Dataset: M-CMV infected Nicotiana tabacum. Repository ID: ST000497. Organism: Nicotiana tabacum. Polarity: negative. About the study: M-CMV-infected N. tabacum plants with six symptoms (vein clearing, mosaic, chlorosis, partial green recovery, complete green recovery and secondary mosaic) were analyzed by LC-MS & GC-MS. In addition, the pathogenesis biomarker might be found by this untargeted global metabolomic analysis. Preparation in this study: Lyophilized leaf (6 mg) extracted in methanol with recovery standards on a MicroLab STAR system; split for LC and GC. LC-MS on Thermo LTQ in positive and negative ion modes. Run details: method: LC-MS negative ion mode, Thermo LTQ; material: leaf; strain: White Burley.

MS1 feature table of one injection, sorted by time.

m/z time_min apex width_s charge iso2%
465.3 2.69 4.5e3 2 - -
385.2 2.69 1.3e3 2 1 -
337.9 2.69 1.3e3 2 1 -
663.1 2.69 1.2e3 2 - -
437.2 2.69 9.2e2 2 - -
324.2 2.69 8.5e2 4 - -
517.1 2.70 3.4e3 2 - -
111.3 2.70 1.9e3 4 - -
407.2 2.70 9.1e2 3 1 -
619.1 2.71 5.7e3 2 1 14
235.0 2.71 4.7e3 2 - -
305.1 2.71 1.7e3 3 - -
836.3 2.71 1.3e3 2 - -
683.3 2.71 8.0e2 4 - -
475.3 2.72 2.7e3 2 1 -
706.3 2.72 2.4e3 3 1 -
236.2 2.72 1.7e3 7 - -
297.1 2.72 1.3e3 2 - -
271.2 2.72 1.1e3 3 - -
228.2 2.72 1.0e3 4 - -
690.4 2.73 2.6e3 2 1 20
460.4 2.73 1.5e3 2 1 -
415.2 2.73 1.4e3 3 - -
586.3 2.73 1.3e3 5 1 -
345.2 2.73 1.3e3 3 - -
482.3 2.73 1.1e3 8 - -
524.9 2.73 1.0e3 2 - -
526.1 2.73 8.3e2 5 - -
344.6 2.73 7.7e2 4 - -
937.3 2.73 2.2e3 2 - -
317.4 2.73 1.2e3 21 - -
277.2 2.73 1.1e3 2 - -
506.3 2.73 8.0e2 5 - -
514.3 2.73 7.9e2 5 - -
855.5 2.74 1.1e3 2 1 -
518.1 2.74 9.5e2 10 - -
418.4 2.74 9.4e2 2 - -
243.1 2.75 5.7e3 2 1 -
236.9 2.75 4.9e3 3 1 -
367.2 2.75 4.3e3 3 1 -
